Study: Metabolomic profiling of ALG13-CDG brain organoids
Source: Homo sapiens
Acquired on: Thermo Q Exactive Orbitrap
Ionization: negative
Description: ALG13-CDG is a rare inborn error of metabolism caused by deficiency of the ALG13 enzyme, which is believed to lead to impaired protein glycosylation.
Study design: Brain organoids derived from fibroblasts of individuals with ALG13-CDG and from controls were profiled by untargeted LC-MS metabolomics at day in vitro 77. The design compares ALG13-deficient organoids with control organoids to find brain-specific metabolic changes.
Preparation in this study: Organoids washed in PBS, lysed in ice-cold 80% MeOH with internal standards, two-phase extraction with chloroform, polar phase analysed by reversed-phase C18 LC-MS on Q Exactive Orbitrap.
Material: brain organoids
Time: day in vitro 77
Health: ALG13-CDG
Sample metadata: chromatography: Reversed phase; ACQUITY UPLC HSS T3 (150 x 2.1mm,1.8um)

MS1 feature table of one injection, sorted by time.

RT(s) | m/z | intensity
2111 | 119.035 | 3.2e6
2112 | 264.997 | 9.0e5
2112 | 390.964 | 7.6e5
2112 | 249.978 | 8.6e6
2112 | 221.983 | 7.5e6
2112 | 207.968 | 4.2e6
2112 | 291.988 | 2.7e6
2112 | 230.980 | 2.3e6
2112 | 218.960 | 1.8e6
2112 | 202.988 | 1.4e6
2112 | 233.976 | 7.3e5
2112 | 189.957 | 6.8e5
2112 | 174.970 | 5.9e5
2114 | 103.920 | 8.1e5
2116 | 119.035 | 2.6e6
2117 | 235.963 | 1.1e6
2117 | 221.958 | 7.4e5
2119 | 119.035 | 3.0e6
2120 | 115.921 | 6.9e6
2122 | 87.045 | 6.1e6
2125 | 119.035 | 3.2e6
2131 | 119.035 | 2.8e6
2134 | 158.939 | 5.7e6
2135 | 116.929 | 4.7e6
2135 | 119.035 | 3.3e6
2137 | 87.045 | 5.9e6
2138 | 116.929 | 4.7e6
2144 | 87.045 | 5.5e6
2145 | 115.921 | 1.1e7
2145 | 116.929 | 5.2e6
2145 | 158.939 | 5.1e6
2145 | 235.978 | 1.3e6
2147 | 115.921 | 1.1e7
2147 | 119.035 | 3.3e6
2148 | 116.929 | 5.0e6
2148 | 130.944 | 4.9e6
2152 | 116.929 | 5.4e6
2152 | 221.958 | 1.7e6
2155 | 115.921 | 1.0e7
2155 | 235.979 | 7.1e5
2160 | 235.979 | 7.4e5
2161 | 87.045 | 4.9e6
2162 | 141.017 | 1.8e7
2162 | 87.045 | 4.8e6
2162 | 119.035 | 3.2e6
2166 | 87.045 | 5.1e6
2166 | 130.944 | 4.2e6
2166 | 221.958 | 2.0e6
2167 | 115.921 | 9.3e6
2168 | 116.929 | 6.0e6
2168 | 119.035 | 3.5e6
2172 | 119.035 | 3.3e6
2172 | 236.971 | 7.8e6
2172 | 221.958 | 1.9e6
2173 | 116.929 | 5.8e6
2174 | 115.921 | 8.8e6
2174 | 141.017 | 1.7e7
2176 | 116.929 | 5.8e6
2179 | 116.929 | 6.2e6
2179 | 119.035 | 3.0e6
2179 | 235.978 | 1.1e6
2181 | 130.944 | 4.0e6
2182 | 116.929 | 6.0e6
2182 | 119.035 | 4.0e6
2185 | 236.971 | 7.7e6
2185 | 116.929 | 6.8e6
2185 | 130.944 | 4.0e6
2185 | 221.958 | 2.2e6
2188 | 119.035 | 3.5e6
2190 | 221.958 | 2.0e6
2191 | 116.929 | 7.0e6
2191 | 119.035 | 3.1e6
2194 | 115.921 | 8.7e6
2196 | 116.929 | 6.9e6
2197 | 221.958 | 2.0e6
2198 | 119.035 | 3.7e6
2199 | 116.929 | 6.3e6
2200 | 221.958 | 2.0e6
2203 | 115.921 | 8.1e6
2204 | 236.971 | 7.2e6
2204 | 116.929 | 6.9e6
2204 | 221.958 | 2.0e6
2206 | 141.017 | 1.2e7
2207 | 115.921 | 8.2e6
2209 | 236.971 | 7.2e6
2211 | 141.017 | 1.2e7
2211 | 119.035 | 3.1e6
2214 | 221.958 | 1.9e6
2216 | 119.035 | 3.0e6
2216 | 221.958 | 2.0e6
